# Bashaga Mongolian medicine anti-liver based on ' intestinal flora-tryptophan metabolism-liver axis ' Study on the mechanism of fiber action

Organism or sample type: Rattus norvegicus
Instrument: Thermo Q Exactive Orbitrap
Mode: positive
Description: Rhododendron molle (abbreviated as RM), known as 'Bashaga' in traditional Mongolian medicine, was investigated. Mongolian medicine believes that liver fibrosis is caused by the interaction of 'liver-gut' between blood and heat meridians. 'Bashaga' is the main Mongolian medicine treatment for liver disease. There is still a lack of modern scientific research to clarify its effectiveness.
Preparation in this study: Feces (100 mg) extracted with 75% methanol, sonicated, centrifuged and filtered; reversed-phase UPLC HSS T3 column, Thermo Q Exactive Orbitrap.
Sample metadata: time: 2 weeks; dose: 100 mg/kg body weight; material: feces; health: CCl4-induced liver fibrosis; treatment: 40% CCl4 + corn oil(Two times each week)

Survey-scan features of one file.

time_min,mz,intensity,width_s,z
12.74,579.4591,9.0e5,9,-
12.74,121.0235,3.5e5,39,-
12.74,133.0329,3.5e5,15,-
12.74,185.9888,3.3e5,15,-
12.74,293.2472,3.1e5,21,-
12.74,528.4978,2.8e5,11,-
12.74,339.3451,2.7e5,19,-
12.74,827.5878,1.8e5,39,-
12.78,136.0215,1.9e6,47,-
12.78,397.3464,1.2e6,11,1
12.78,409.3463,1.1e6,9,1
12.78,367.3357,5.1e5,11,-
12.78,430.3759,5.0e5,11,-
12.78,600.4147,3.9e5,9,-
12.78,145.9805,3.3e5,43,-
12.78,517.3704,2.7e5,28,-
12.78,855.6213,2.7e5,13,-
12.78,383.3303,2.5e5,7,-
12.78,550.4802,2.3e5,9,-
12.82,295.2630,8.5e5,9,-
12.82,273.2575,4.2e5,9,-
12.82,301.1254,3.7e5,17,-
12.82,191.1791,1.6e5,15,-
12.85,425.3391,1.5e6,15,-
12.85,693.5628,6.0e5,17,-
12.85,263.2367,5.2e5,9,-
12.85,173.2093,2.2e5,26,-
12.89,413.3409,1.5e6,9,1
12.92,146.1538,2.6e5,17,-
